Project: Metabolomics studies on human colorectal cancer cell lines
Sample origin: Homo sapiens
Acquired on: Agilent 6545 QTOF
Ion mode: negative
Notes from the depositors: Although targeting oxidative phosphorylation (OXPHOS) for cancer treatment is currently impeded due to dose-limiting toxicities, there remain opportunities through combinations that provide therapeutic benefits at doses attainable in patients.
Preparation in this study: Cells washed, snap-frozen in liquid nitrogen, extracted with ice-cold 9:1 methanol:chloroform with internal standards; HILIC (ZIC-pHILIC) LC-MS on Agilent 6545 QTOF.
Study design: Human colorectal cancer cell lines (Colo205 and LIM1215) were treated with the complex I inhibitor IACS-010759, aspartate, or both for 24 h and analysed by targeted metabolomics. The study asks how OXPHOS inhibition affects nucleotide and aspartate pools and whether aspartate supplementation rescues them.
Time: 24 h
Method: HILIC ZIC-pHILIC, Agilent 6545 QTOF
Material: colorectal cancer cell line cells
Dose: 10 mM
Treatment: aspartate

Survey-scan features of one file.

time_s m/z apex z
272 385.204 3.1e3 -
272 199.007 3.0e3 -
272 287.149 3.0e3 -
272 215.092 2.9e3 -
272 217.108 2.9e3 -
272 259.118 2.9e3 -
272 300.119 2.7e3 -
272 229.106 2.6e3 -
272 402.213 2.5e3 -
272 348.180 2.4e3 -
272 229.071 2.2e3 -
272 183.102 2.1e3 -
272 287.173 2.1e3 -
272 203.092 2.1e3 -
272 244.122 2.0e3 -
272 257.103 2.0e3 -
272 245.102 2.0e3 -
272 526.374 2.0e3 -
273 211.115 6.6e3 -
273 243.159 6.2e3 -
273 227.128 5.8e3 -
273 200.129 5.3e3 -
273 512.332 3.4e3 -
273 227.145 3.1e3 -
273 293.123 3.1e3 -
273 345.154 2.9e3 -
273 200.147 2.9e3 -
273 187.061 2.8e3 -
273 260.147 2.6e3 -
273 167.107 2.3e3 -
273 173.082 2.1e3 -
273 301.125 2.0e3 -
274 239.092 3.7e3 -
278 560.900 6.3e3 -
278 800.501 2.0e3 -
279 904.552 3.3e3 -
279 876.521 2.1e3 -
280 717.557 2.2e3 -
280 243.179 2.1e3 -
280 293.196 4.5e3 -
283 418.099 3.8e3 -
283 494.993 2.9e3 -
283 120.053 6.3e3 -
283 112.015 4.2e3 -
283 112.028 2.5e3 -
284 842.553 2.1e3 -
284 244.118 2.0e3 -
285 930.566 2.2e3 -
285 92.025 2.2e3 -
286 169.098 3.3e3 -
286 342.025 2.9e3 -
287 191.017 2.2e3 -
290 444.995 3.2e3 -
291 122.912 3.3e3 -
293 722.541 2.0e3 -
293 311.189 2.6e3 -
293 842.551 2.0e3 -
295 416.111 2.1e3 -
295 120.053 6.1e3 -
295 644.985 2.1e3 -
296 122.898 6.1e3 -
297 560.899 6.4e3 -
299 765.564 2.2e3 -
299 247.460 3.5e3 -
300 394.998 3.5e3 -
301 189.034 2.4e3 -
303 544.993 2.8e3 -
303 765.556 2.0e3 -
304 444.997 3.2e3 -
305 247.455 3.4e3 -
306 173.045 2.1e3 -
308 774.540 2.4e3 -
310 268.009 2.4e3 -
310 250.976 3.1e3 -
311 122.968 4.3e3 -
311 154.037 2.7e3 -
311 764.516 2.2e3 -
311 331.001 2.0e3 -
313 188.035 4.2e3 -
313 166.070 2.4e3 -
314 144.045 3.2e3 -
316 544.990 2.6e3 -
317 66.020 2.0e3 -
318 344.999 2.9e3 -
320 163.988 2.2e3 -
322 247.458 3.5e3 -
323 200.129 2.5e3 -
323 352.098 2.5e3 -
325 196.045 7.6e3 -
326 188.939 2.5e3 -
326 435.104 6.0e3 1
326 189.032 2.7e3 -
326 603.988 2.4e3 -
328 716.551 2.0e3 -
328 245.917 2.4e3 -
328 204.913 2.3e3 -
328 235.028 2.0e3 -
329 562.900 2.1e3 -
329 188.052 2.0e3 -
330 172.958 3.6e3 -
